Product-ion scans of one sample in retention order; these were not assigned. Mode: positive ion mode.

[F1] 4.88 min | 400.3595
(398.3449,81),(400.3593,100)

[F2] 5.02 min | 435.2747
(105.0684,3),(107.0460,3),(108.0436,3),(123.0562,42),(135.0830,3),(135.1160,3),(141.0672,40),(141.1274,5),(142.0709,4),(149.0647,2),(227.1321,3),(249.1553,2),(263.1606,2),(316.1249,2),(337.2142,3),(375.2113,3),(401.2432,2),(417.2664,2),(419.2953,10),(420.3140,2),(432.2597,2),(433.2162,4),(433.2580,19),(433.3098,3),(435.2735,100)

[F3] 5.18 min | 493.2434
(125.1003,4),(135.0783,3),(147.1187,4),(153.0895,3),(165.1266,3),(171.1130,3),(183.0979,4),(187.1531,3),(205.1259,3),(209.0990,3),(211.1502,3),(233.0797,3),(249.1048,3),(321.2487,3),(354.1840,3),(355.2121,3),(407.2155,3),(490.2859,4),(490.3629,5),(491.2981,21),(491.3528,7),(493.2437,100)

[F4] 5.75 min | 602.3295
(122.0597,5),(140.0705,6),(152.0706,8),(170.0803,5),(188.0918,34),(206.1020,7),(220.0372,8),(227.1268,8),(276.0619,5),(294.0719,5),(299.2581,100),(300.2614,22),(311.1217,4),(500.2785,13),(518.2857,24),(519.2916,8),(566.3052,6)

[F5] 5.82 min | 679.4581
(335.2185,5),(365.1353,16),(365.1911,6),(365.2302,4),(366.1384,4),(415.2810,100),(416.2855,19),(417.2888,5),(433.2929,8),(677.3898,6),(677.4434,7),(679.4612,55)

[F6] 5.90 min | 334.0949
(105.0332,80),(106.0372,6),(149.0592,100),(150.0623,8),(160.9905,43),(179.0010,31),(197.0120,21),(215.0223,9),(249.0420,5),(267.0525,5)

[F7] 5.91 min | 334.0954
(77.0380,5),(105.0334,91),(106.0369,8),(149.0594,100),(150.0623,9),(160.9911,50),(161.9937,4),(179.0007,36),(197.0115,24),(215.0225,9),(249.0435,8),(267.0525,7)

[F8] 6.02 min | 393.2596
(134.0995,5),(227.0596,6),(245.0661,7),(247.0754,5),(337.2030,19),(355.2142,35),(361.2270,6),(373.2188,25),(391.2387,9),(393.2566,100)

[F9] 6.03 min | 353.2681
(91.0531,4),(93.0698,6),(95.0843,6),(107.0852,4),(121.1006,5),(128.1423,5),(173.1309,4),(233.0772,100),(234.0800,9),(319.1892,4),(337.2041,33)

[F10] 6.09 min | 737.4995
(145.1042,1),(227.1274,2),(337.1015,2),(453.2352,1),(511.3345,2),(674.3004,2),(734.3248,3),(734.3937,2),(735.3203,3),(735.3994,3),(735.4803,2),(737.4998,100)

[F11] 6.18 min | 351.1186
(217.0985,5),(240.9847,5),(311.1891,12),(329.1970,9),(351.1179,100)

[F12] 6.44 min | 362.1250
(77.0374,4),(105.0326,100),(106.0374,14),(160.9893,14),(163.0745,47),(164.0774,10),(179.0010,16),(197.0094,9),(215.0235,4)

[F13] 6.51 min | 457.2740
(67.0531,2),(136.9205,13),(154.9306,10),(159.1103,2),(172.9404,6),(190.9500,2),(314.1646,2),(333.1395,6),(334.1355,2),(351.1502,9),(351.2124,2),(352.1454,2),(369.1581,7),(370.1635,2),(383.1527,2),(387.1609,2),(419.1715,2),(454.1900,8),(455.1892,4),(455.2572,2),(455.3088,4),(457.2732,100)

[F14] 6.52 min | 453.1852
(109.1002,5),(136.9208,64),(151.1096,5),(154.9303,30),(172.9421,8),(195.0995,8),(333.1379,35),(335.2181,5),(351.1501,19),(365.1396,12),(369.1611,30),(371.1565,6),(383.1598,6),(401.1633,7),(419.1752,5),(430.1913,7),(450.2885,7),(451.2883,7),(451.3407,5),(453.1850,100)

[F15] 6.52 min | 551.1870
(105.0329,35),(106.0480,10),(121.0981,5),(149.0590,100),(150.0638,14),(161.1317,6),(163.0737,8),(175.0730,5),(193.0795,5),(221.0768,7),(233.0757,7),(239.0884,11),(249.1478,5),(251.0666,5),(257.1039,7),(261.1067,7),(295.1510,5),(333.0932,28),(339.1650,5),(393.1900,6),(431.1559,7),(453.3137,5),(493.2562,11),(547.3833,9),(548.3060,5),(548.3779,85),(549.3751,48)

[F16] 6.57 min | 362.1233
(105.0324,100),(106.0360,8),(160.9891,27),(163.0731,53),(164.0767,4),(179.0001,19),(197.0100,10),(215.0201,5),(243.0958,13)

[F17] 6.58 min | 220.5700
(77.0386,10),(81.0326,5),(105.0321,100),(106.0360,12),(116.9988,8),(147.9796,15),(160.9884,53),(178.9997,31),(197.0108,23),(215.0199,10)

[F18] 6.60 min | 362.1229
(105.0322,100),(106.0351,9),(160.9889,26),(163.0732,50),(164.0764,4),(178.9994,20),(197.0105,12),(215.0194,5),(243.0957,14)

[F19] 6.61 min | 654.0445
(89.0583,1),(102.0683,1),(121.0626,1),(124.0791,1),(133.0845,3),(144.0745,1),(163.0743,1),(166.0895,1),(177.1094,2),(188.1009,1),(221.1379,1),(247.2046,1),(291.2269,1),(365.1327,14),(407.1992,1),(451.2271,1),(495.2524,1),(539.2698,1),(652.0369,6),(652.3748,6),(654.0406,100)

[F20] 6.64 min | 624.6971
(477.9861,4),(540.0023,12),(558.0118,4),(622.0242,100),(622.6871,5),(623.0253,21),(624.6928,38)

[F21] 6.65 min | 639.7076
(73.0289,1),(89.0578,3),(102.0661,1),(124.0795,2),(133.0846,6),(144.0734,1),(146.0910,1),(163.0741,1),(163.1139,1),(165.0904,3),(166.0909,2),(177.1118,2),(247.2047,2),(277.0969,2),(291.2317,1),(365.1310,3),(366.1342,3),(367.1403,1),(407.2042,2),(451.2258,1),(495.2531,2),(521.9667,1),(534.6352,1),(595.3338,2),(595.6724,2),(596.3389,1),(610.0201,1),(610.3519,1),(636.3574,2),(636.4315,2),(637.3626,9),(637.6969,11),(638.0276,4),(639.7036,100)

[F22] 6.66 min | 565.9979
(73.0292,1),(89.0595,4),(102.0678,1),(121.0648,2),(124.0795,1),(133.0860,5),(144.0756,1),(147.0813,1),(165.0907,1),(166.0910,1),(177.1110,2),(233.0690,1),(247.2048,2),(271.1504,1),(277.0955,1),(287.1456,1),(375.1981,1),(407.2042,2),(419.2244,1),(451.2297,2),(463.2584,1),(495.2550,1),(507.2776,1),(551.3029,1),(563.9888,14),(564.3243,12),(565.9947,100)

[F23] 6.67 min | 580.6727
(89.0596,2),(102.0675,1),(121.0634,2),(133.0853,3),(144.0767,1),(146.0924,1),(147.0806,1),(165.0903,1),(166.0914,1),(177.1115,2),(233.0703,1),(247.2044,1),(271.1525,1),(277.0955,1),(331.1739,1),(363.1787,1),(375.1987,1),(407.2029,2),(451.2300,2),(452.2342,1),(463.2480,1),(495.2573,1),(538.6262,1),(551.3044,1),(578.3598,4),(578.6642,11),(578.8635,2),(578.9984,8),(580.6702,100)

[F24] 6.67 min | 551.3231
(89.0596,3),(102.0681,1),(121.0646,3),(124.0799,1),(133.0852,4),(144.0767,1),(147.0796,1),(165.0910,1),(177.1117,2),(233.0690,1),(247.2052,2),(271.1515,1),(277.0952,1),(287.1455,1),(291.2316,1),(331.1730,1),(363.1765,1),(407.2029,2),(419.2251,1),(451.2291,3),(463.2526,1),(495.2535,2),(507.2749,1),(525.2833,1),(549.3136,18),(549.6478,13),(551.3194,100)

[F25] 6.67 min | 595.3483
(89.0598,3),(102.0660,1),(121.0638,2),(124.0800,1),(133.0857,4),(144.0768,1),(165.0913,1),(166.0930,1),(177.1121,2),(180.1024,1),(189.0425,1),(233.0709,1),(247.2052,2),(277.0950,1),(301.1540,3),(407.2029,1),(451.2289,1),(463.2504,1),(495.2547,1),(551.3180,1),(551.9907,1),(556.6413,1),(592.4057,1),(593.3413,8),(593.6745,6),(595.3469,100)

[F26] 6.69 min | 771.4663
(89.0602,1),(124.0808,1),(133.0863,2),(177.1136,1),(247.2072,1),(291.2328,1),(768.4554,1),(768.9603,1),(769.4575,1),(771.4645,100)

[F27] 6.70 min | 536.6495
(89.0600,5),(102.0684,2),(121.0653,4),(133.0860,6),(144.0783,2),(145.0178,1),(147.0819,1),(165.0916,1),(177.1126,3),(233.0721,2),(247.2076,3),(251.0825,1),(271.1537,2),(277.0943,2),(287.1467,1),(331.1728,1),(375.1996,1),(407.2043,3),(451.2331,2),(452.2334,1),(495.2588,2),(534.3408,17),(534.6432,18),(534.8409,13),(534.9772,15),(536.6481,100)

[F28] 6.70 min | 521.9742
(89.0611,6),(102.0684,2),(121.0656,6),(133.0865,4),(144.0766,2),(177.1123,3),(189.0437,2),(233.0694,3),(247.2049,2),(251.0799,2),(271.1545,2),(277.0988,3),(287.1468,3),(291.2352,2),(331.1740,3),(375.2018,2),(397.2177,2),(407.2020,2),(419.2328,2),(451.2326,4),(463.2537,2),(495.2584,2),(507.2781,2),(518.3734,2),(519.3203,2),(519.3793,7),(519.9673,25),(520.3009,23),(521.9718,100)

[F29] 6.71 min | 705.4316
(89.0611,1),(121.0663,1),(133.0876,2),(177.1143,1),(247.2093,1),(291.2355,1),(365.1406,1),(702.4213,1),(702.9233,1),(705.4299,100)

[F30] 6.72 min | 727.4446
(89.0611,1),(133.0875,2),(177.1135,1),(247.2083,1),(291.2350,1),(724.4354,1),(724.9359,1),(725.4431,1),(727.4432,100)

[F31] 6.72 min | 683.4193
(89.0610,1),(121.0658,1),(133.0877,2),(165.0929,1),(177.1141,1),(247.2092,1),(291.2348,1),(680.4084,1),(680.9098,1),(681.4106,1),(683.4163,100)

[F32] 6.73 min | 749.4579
(133.0872,2),(135.1181,3),(149.1346,4),(163.1499,3),(177.1659,2),(195.1410,3),(209.1570,2),(245.2297,1),(249.1879,3),(263.2030,2),(277.2184,1),(323.2770,4),(341.2878,6),(359.2987,35),(360.3028,5),(749.4561,100)

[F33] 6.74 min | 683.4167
(89.0607,1),(121.0664,1),(133.0873,2),(177.1145,1),(247.2074,1),(291.2356,1),(680.4080,1),(680.9095,1),(681.4128,1),(683.4157,100)

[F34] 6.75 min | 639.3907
(89.0609,1),(121.0663,1),(133.0874,2),(177.1138,1),(247.2081,1),(291.2361,1),(596.3335,1),(636.3809,1),(636.8813,1),(637.3828,1),(639.3889,100)

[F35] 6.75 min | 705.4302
(89.0616,1),(133.0872,2),(177.1144,1),(247.2104,1),(291.2320,1),(365.1404,2),(639.3872,1),(639.8911,1),(661.4032,1),(702.4241,1),(702.9238,1),(703.4242,1),(705.4293,100)

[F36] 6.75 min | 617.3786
(89.0607,1),(121.0662,1),(133.0875,2),(177.1141,1),(247.2083,1),(540.0120,1),(558.0236,1),(574.3207,1),(614.3670,2),(614.8679,1),(615.3719,1),(617.3759,100)

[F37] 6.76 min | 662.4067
(89.0612,2),(121.0655,2),(133.0876,5),(177.1139,2),(247.2078,2),(658.8951,3),(659.3942,3),(662.4056,100)

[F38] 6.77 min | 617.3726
(89.0608,1),(121.0653,1),(133.0862,1),(177.1130,1),(247.2078,1),(475.9983,1),(477.9911,1),(540.0090,2),(574.3190,1),(614.3625,2),(614.8652,1),(615.3643,1),(617.3721,100)

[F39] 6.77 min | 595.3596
(89.0602,1),(121.0649,1),(133.0862,2),(177.1128,1),(247.2055,1),(552.3040,1),(592.3492,2),(592.8516,2),(593.3524,1),(595.3584,100)

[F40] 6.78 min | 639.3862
(89.0603,1),(121.0658,1),(133.0868,1),(177.1134,1),(247.2079,1),(365.1380,1),(573.3459,1),(636.3749,2),(636.8792,1),(637.3727,1),(639.3853,100)

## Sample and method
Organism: Homo sapiens
Instrument: maXis
Treatment: before probiotic supplement
Material: rectal swab
Method: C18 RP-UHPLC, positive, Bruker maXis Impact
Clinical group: pregnant
Project: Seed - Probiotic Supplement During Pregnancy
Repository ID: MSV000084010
